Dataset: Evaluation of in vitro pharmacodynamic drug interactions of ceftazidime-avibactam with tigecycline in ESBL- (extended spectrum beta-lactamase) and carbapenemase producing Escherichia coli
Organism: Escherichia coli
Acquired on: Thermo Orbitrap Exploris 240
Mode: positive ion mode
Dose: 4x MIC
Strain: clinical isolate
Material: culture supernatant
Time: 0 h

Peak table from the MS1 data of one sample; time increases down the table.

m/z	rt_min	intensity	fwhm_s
485.2895	0.71	4.4e6	6
502.3160	0.71	4.0e6	6
518.2957	0.71	3.6e6	6
520.3114	0.71	2.6e6	6
504.2799	0.71	2.3e6	6
422.2536	0.71	2.0e6	6
446.2747	0.71	1.8e6	6
534.3269	0.71	1.6e6	5
606.3478	0.71	1.5e6	5
432.2589	0.71	1.4e6	6
510.3059	0.71	1.3e6	5
592.3321	0.71	1.0e6	5
685.4347	0.71	7.8e5	7
404.2278	0.72	4.5e6	6
357.1906	0.72	4.2e6	6
512.4154	0.72	4.0e6	6
434.2747	0.72	3.9e6	6
556.4415	0.72	3.6e6	6
468.3893	0.72	3.4e6	6
492.2800	0.72	3.0e6	6
322.2011	0.72	2.8e6	6
600.4675	0.72	2.8e6	6
369.1906	0.72	2.7e6	6
424.3631	0.72	2.6e6	6
389.2169	0.72	2.1e6	6
526.4309	0.72	2.1e6	6
355.1750	0.72	2.0e6	6
482.4049	0.72	1.9e6	6
305.1745	0.72	1.9e6	6
570.4571	0.72	1.8e6	6
438.3787	0.72	1.6e6	6
401.2169	0.72	1.5e6	6
688.5195	0.72	1.5e6	6
329.1957	0.72	1.5e6	6
380.3370	0.72	1.4e6	6
614.4830	0.72	1.4e6	6
540.4466	0.72	1.4e6	6
496.4205	0.72	1.2e6	7
584.4727	0.72	1.1e6	6
420.2592	0.72	1.0e6	6
410.2537	0.72	1.0e6	6
371.2063	0.72	1.0e6	6
658.5091	0.72	1.0e6	6
181.1222	0.72	9.5e5	6
628.4987	0.72	9.4e5	6
452.3944	0.72	9.1e5	6
732.5458	0.72	8.9e5	6
363.3104	0.72	8.7e5	6
702.5351	0.72	8.2e5	5
394.3528	0.72	8.0e5	6
385.2220	0.72	7.8e5	6
297.1695	0.72	7.7e5	6
341.1958	0.72	7.7e5	6
343.1749	0.72	7.4e5	6
265.1433	0.72	7.2e5	6
387.2012	0.72	6.8e5	5
411.1987	0.72	6.6e5	5
334.2215	0.72	6.6e5	8
285.1695	0.72	6.5e5	7
443.2274	0.72	6.3e5	6
758.2205	0.72	6.2e5	6
778.5156	0.72	6.2e5	7
269.1383	0.74	7.6e6	6
241.1434	0.74	4.3e6	6
301.1644	0.74	3.5e6	6
318.1909	0.74	2.6e6	6
644.4936	0.74	2.4e6	6
257.1383	0.74	2.1e6	6
255.1227	0.74	1.5e6	6
229.1433	0.74	1.3e6	6
306.1910	0.74	1.1e6	6
209.1171	0.74	1.0e6	6
163.0752	0.74	9.8e5	6
227.1277	0.74	8.1e5	6
195.1015	0.74	7.6e5	6
672.5249	0.74	6.9e5	6
289.1644	0.74	6.5e5	5
415.2114	0.75	6.7e6	5
536.1650	0.75	4.5e6	7
432.2380	0.75	2.5e6	5
504.3235	0.75	1.1e6	6
338.3416	0.77	6.1e6	7
387.1931	0.77	5.0e6	6
322.1582	0.77	1.1e6	6
268.2270	0.77	8.0e5	6
494.2835	0.77	7.7e5	5
313.2485	0.78	2.1e6	6
294.2426	0.78	1.9e6	6
228.1957	0.78	1.6e6	9
472.3016	0.78	1.5e6	5
312.2532	0.78	1.0e6	6
298.3467	0.78	9.8e5	6
310.2375	0.78	9.0e5	5
299.2328	0.80	3.3e6	5
296.2583	0.80	3.3e6	5
333.2172	0.80	2.4e6	5
72.0806	0.80	2.1e6	10
309.2271	0.80	2.0e6	4
347.2328	0.80	1.8e6	5
373.2333	0.80	1.6e6	4
341.2070	0.80	1.6e6	6
343.2115	0.80	1.4e6	5
226.1801	0.80	1.4e6	8
360.2381	0.80	1.3e6	4
380.2543	0.80	1.2e6	4
325.2008	0.80	9.9e5	4
200.1645	0.80	9.6e5	5
418.2699	0.80	9.3e5	5
292.2271	0.80	9.2e5	6
384.2856	0.80	8.9e5	5
278.2477	0.80	8.5e5	4
343.2223	0.80	6.7e5	5
340.2230	0.81	7.5e6	4
359.2176	0.81	4.3e6	4
327.1914	0.81	2.6e6	4
130.0497	0.81	1.4e6	25
242.2842	0.81	9.2e5	4
368.4250	0.81	8.7e5	5
330.2638	0.81	8.6e5	4
284.3310	0.81	8.2e5	4
344.2427	0.81	8.2e5	6
315.1913	0.81	7.2e5	6
356.2543	0.83	5.2e6	3
368.2543	0.83	5.2e6	3
305.1858	0.83	5.1e6	3
354.2386	0.83	4.0e6	4
158.1174	0.83	3.9e6	5
372.3471	0.83	3.3e6	4
400.3785	0.83	3.0e6	3
297.2172	0.83	2.5e6	3
261.1596	0.83	2.4e6	5
358.3679	0.83	2.0e6	3
325.1757	0.83	2.0e6	4
331.2011	0.83	1.9e6	5
301.2121	0.83	1.7e6	4
402.2385	0.83	1.5e6	4
181.1335	0.83	1.4e6	5
359.1814	0.83	1.3e6	6
420.2493	0.83	1.3e6	4
434.2648	0.83	9.2e5	4
494.5654	0.83	8.9e5	11
352.2229	0.83	8.4e5	4
491.2861	0.84	7.7e6	6
471.2447	0.84	7.2e6	3
539.3182	0.84	6.7e6	3
218.2113	0.84	6.0e6	4
257.1858	0.84	5.7e6	11
213.1597	0.84	5.5e6	4
489.3068	0.84	4.0e6	4
229.1004	0.84	4.0e6	6
392.2542	0.84	4.0e6	5
685.4491	0.84	3.7e6	3
473.2966	0.84	3.5e6	3
610.3551	0.84	3.4e6	3
683.4328	0.84	3.3e6	4
399.2601	0.84	3.2e6	4
482.2970	0.84	3.2e6	4
385.1968	0.84	3.0e6	3
683.3962	0.84	3.0e6	3
556.3334	0.84	2.9e6	3
358.2698	0.84	2.8e6	4
784.5533	0.84	2.7e6	4
445.3018	0.84	2.5e6	3
452.2500	0.84	2.4e6	3
505.3020	0.84	2.3e6	3
432.2801	0.84	2.3e6	3
461.2428	0.84	2.2e6	3
657.3962	0.84	2.1e6	3
473.2754	0.84	2.0e6	5
558.3280	0.84	2.0e6	3
344.2281	0.84	1.8e6	3
193.1698	0.84	1.8e6	7
596.3397	0.84	1.8e6	4
344.2178	0.84	1.7e6	6
388.2540	0.84	1.7e6	3
423.2600	0.84	1.6e6	6
457.2655	0.84	1.6e6	5
358.2333	0.84	1.6e6	4
697.4119	0.84	1.6e6	3
699.4645	0.84	1.5e6	3
385.2444	0.84	1.4e6	9
324.1917	0.84	1.4e6	11
607.3805	0.84	1.3e6	3
552.3752	0.84	1.3e6	3
386.2286	0.84	1.3e6	4
390.2022	0.84	1.2e6	10
487.3123	0.84	1.2e6	3
287.1963	0.84	1.1e6	6
437.2354	0.84	1.1e6	4
402.2235	0.84	1.1e6	3
574.3441	0.84	1.1e6	3
239.1488	0.84	1.1e6	5
484.2653	0.84	9.7e5	3
425.2757	0.84	9.5e5	6
283.1749	0.84	9.1e5	4
455.3225	0.84	8.9e5	3
525.2687	0.84	8.2e5	3
443.3232	0.84	8.2e5	3
697.4488	0.84	8.2e5	4
481.2625	0.84	8.1e5	5
